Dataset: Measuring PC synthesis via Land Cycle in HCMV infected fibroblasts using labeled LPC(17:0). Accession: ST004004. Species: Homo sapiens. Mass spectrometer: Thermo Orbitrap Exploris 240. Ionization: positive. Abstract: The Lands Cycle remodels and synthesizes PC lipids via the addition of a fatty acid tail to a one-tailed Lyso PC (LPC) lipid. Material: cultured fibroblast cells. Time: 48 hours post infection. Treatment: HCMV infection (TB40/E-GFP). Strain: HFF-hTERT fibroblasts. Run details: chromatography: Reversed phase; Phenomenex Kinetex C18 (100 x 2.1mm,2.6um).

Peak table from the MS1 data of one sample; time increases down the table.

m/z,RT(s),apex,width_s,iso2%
885.646,392,1.8e5,4,-
833.515,392,1.6e5,4,-
809.515,392,1.6e5,11,-
764.579,392,1.4e5,5,-
830.494,392,1.4e5,8,-
756.479,392,1.4e5,12,-
427.173,392,9.7e4,68,-
911.564,392,9.4e4,4,-
488.301,392,8.7e4,12,-
651.535,392,8.1e4,6,-
825.583,392,7.9e4,13,-
610.410,392,7.9e4,14,-
914.576,392,5.9e4,4,-
829.614,392,5.3e4,8,-
741.551,393,4.2e5,6,-
801.552,393,3.8e5,4,-
928.590,393,3.4e5,6,26
711.587,393,1.6e5,4,-
400.181,393,1.5e5,62,-
684.457,393,1.5e5,4,-
786.601,393,1.3e5,8,-
784.463,393,1.2e5,6,-
849.549,393,1.0e5,5,-
835.239,393,9.6e4,14,-
844.612,393,9.1e4,6,-
872.535,393,8.8e4,6,-
773.511,393,8.5e4,3,-
917.513,393,7.3e4,6,-
558.421,393,6.2e4,10,-
363.157,393,5.5e4,6,-
463.378,393,2.9e5,6,-
952.593,393,1.3e5,3,-
788.475,393,1.2e5,8,-
963.746,393,1.1e5,5,-
955.528,393,1.1e5,4,-
750.505,393,1.1e5,9,-
867.579,393,1.1e5,7,-
240.269,393,1.0e5,4,-
656.582,393,9.3e4,10,-
492.425,393,8.1e4,12,-
546.360,393,7.9e4,14,-
531.461,393,7.6e4,23,-
420.219,393,6.8e4,12,-
627.235,393,6.0e4,14,-
551.356,393,5.7e4,4,-
890.575,394,2.9e5,6,-
445.368,394,2.0e5,5,-
924.270,394,1.4e5,3,54
422.217,394,1.1e5,16,-
613.519,394,9.3e4,6,-
489.415,394,9.0e4,19,-
856.463,394,8.4e4,8,-
757.482,394,6.7e4,13,-
843.595,394,6.1e4,6,-
895.530,395,1.9e5,5,-
758.541,395,1.6e5,9,-
873.548,395,8.9e4,9,-
521.366,395,8.7e4,25,-
490.462,395,8.1e4,5,-
425.174,395,6.7e4,10,-
503.108,395,6.5e4,14,-
770.496,395,6.2e4,11,-
688.527,395,6.1e4,5,-
760.513,395,2.5e5,23,-
915.724,395,2.0e5,4,-
1277.771,395,1.6e5,4,-
811.482,395,1.4e5,11,-
1255.790,395,1.4e5,4,-
1038.693,395,1.4e5,4,-
1061.681,395,7.6e4,3,-
401.279,395,7.6e4,6,-
277.180,395,7.3e4,9,-
666.604,395,5.7e4,6,-
686.557,395,5.7e4,4,-
536.504,396,1.7e5,4,-
779.542,396,6.2e5,9,-
548.504,396,4.3e5,4,-
818.591,396,3.3e5,6,-
823.546,396,2.8e5,8,-
734.570,396,2.3e5,11,-
534.488,396,9.1e4,5,-
830.591,396,8.6e4,3,-
738.625,396,8.0e4,3,-
783.497,396,7.7e4,7,-
554.514,396,7.1e4,4,-
576.497,396,6.7e4,3,-
225.196,396,5.4e4,3,-
454.374,396,5.2e4,7,-
883.531,397,6.4e5,4,-
881.513,397,4.8e5,5,-
601.519,397,3.8e5,6,-
469.365,397,2.0e5,5,-
949.500,397,1.5e5,6,-
906.516,397,1.1e5,9,-
484.384,397,8.3e4,25,-
377.196,397,7.1e4,11,-
251.164,397,6.3e4,25,-
804.010,397,6.0e4,3,-
758.473,398,9.8e4,4,-
875.498,398,9.7e4,6,-
